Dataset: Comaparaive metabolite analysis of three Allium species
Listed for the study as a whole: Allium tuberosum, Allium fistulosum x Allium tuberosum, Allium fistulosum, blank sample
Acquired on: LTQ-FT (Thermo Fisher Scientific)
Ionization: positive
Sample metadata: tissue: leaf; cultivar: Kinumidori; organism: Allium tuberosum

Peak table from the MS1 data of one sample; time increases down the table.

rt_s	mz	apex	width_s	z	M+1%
2960	758.547	1.6e4	84	-	-
2960	389.113	1.6e4	25	-	-
2960	945.204	1.4e4	15	-	-
2961	520.140	3.2e4	157	-	-
2963	1365.783	1.6e4	31	-	-
2963	466.131	1.5e4	12	-	-
2964	1366.848	3.9e4	41	-	-
2964	445.121	1.7e4	17	-	-
2964	554.187	1.5e4	18	-	-
2966	685.190	4.2e4	338	-	-
2966	1094.862	2.8e4	105	-	-
2966	687.186	2.1e4	19	-	-
2966	705.213	1.6e4	13	-	-
2967	249.206	2.1e4	44	-	-
2967	1364.776	1.8e4	37	-	-
2967	519.132	1.6e4	47	-	-
2967	540.939	1.5e4	28	-	-
2968	465.135	1.9e4	60	-	-
2970	409.274	4.5e4	7	-	-
2971	601.416	8.0e4	25	-	-
2971	757.545	4.6e4	105	-	-
2971	610.296	3.1e4	17	-	-
2971	410.278	2.3e4	6	-	-
2971	600.424	1.6e4	46	-	-
2973	1139.697	3.2e4	356	-	-
2973	757.591	1.9e4	7	-	-
2973	311.995	1.7e4	23	-	-
2974	655.379	2.1e4	38	-	-
2974	618.413	1.4e4	29	-	-
2976	602.420	4.3e4	22	1	27
2976	756.587	2.4e4	105	-	-
2976	852.254	1.5e4	29	-	-
2977	617.411	1.9e4	22	-	-
2977	667.166	1.5e4	77	-	-
2979	379.039	1.1e5	6	-	-
2979	756.574	5.0e4	87	-	-
2980	599.401	5.6e4	44	1	29
2980	612.169	4.4e4	295	-	-
2980	1225.704	4.3e4	46	1	90
2980	537.160	2.5e4	15	-	-
2980	1110.632	2.5e4	28	2	121
2980	554.187	1.5e4	10	-	-
2982	628.212	1.8e4	16	-	-
2982	1095.865	1.7e4	36	-	-
2984	583.417	1.1e5	12	1	47
2984	628.184	3.1e4	9	-	-
2984	565.406	1.8e4	10	-	-
2984	871.185	1.7e4	23	-	-
2984	583.406	1.6e4	19	-	-
2986	702.202	2.2e4	52	-	-
2986	1209.708	1.7e4	19	-	-
2987	381.036	4.2e4	7	-	-
2987	403.234	2.1e4	9	-	-
2989	1367.856	1.9e4	37	-	-
2989	519.132	1.7e4	34	-	-
2993	466.128	2.7e4	98	-	-
2993	677.429	1.8e4	6	-	-
2993	1227.711	1.8e4	28	-	-
2993	380.040	1.5e4	7	-	-
2995	378.029	5.0e4	24	-	-
2995	702.231	1.5e4	29	-	-
2998	464.125	2.0e4	33	-	-
2999	810.940	1.9e4	86	-	-
2999	712.467	1.9e4	18	-	-
3001	520.139	2.7e4	13	-	-
3001	581.402	2.2e4	37	-	-
3001	599.422	1.8e4	18	-	-
3001	631.193	1.6e4	45	-	-
3002	680.489	4.2e4	18	1	37
3002	376.027	1.7e4	10	-	-
3002	556.166	1.4e4	30	-	-
3002	1221.765	1.4e4	22	-	-
3004	463.138	4.1e4	52	-	-
3004	554.168	2.6e4	25	-	-
3004	818.417	2.0e4	22	-	-
3004	925.276	2.0e4	31	-	-
3004	785.595	1.8e4	55	-	-
3004	615.395	1.7e4	39	1	63
3007	615.407	1.0e5	33	-	-
3007	463.126	6.3e4	67	-	-
3007	633.418	2.9e4	30	-	-
3008	1241.697	1.4e4	30	-	-
3008	639.446	1.4e4	9	-	-
3010	1142.667	3.4e4	204	-	-
3011	826.527	7.1e4	15	1	58
3013	638.442	5.3e4	25	-	-
3013	609.314	1.4e4	39	-	-
3013	611.276	1.4e4	21	-	-
3014	379.039	1.1e5	6	-	-
3014	784.481	6.3e4	19	1	53
3017	618.432	2.3e4	10	-	-
3019	371.102	3.1e4	86	-	-
3019	1068.847	2.4e4	47	-	-
3019	889.239	1.7e4	9	-	-
3019	945.207	1.6e4	22	-	-
3020	616.410	4.1e4	36	-	-
3020	601.416	3.3e4	18	1	50
3020	520.140	3.3e4	80	-	-
3020	619.428	2.5e4	6	-	-
3020	1111.134	2.2e4	21	-	-
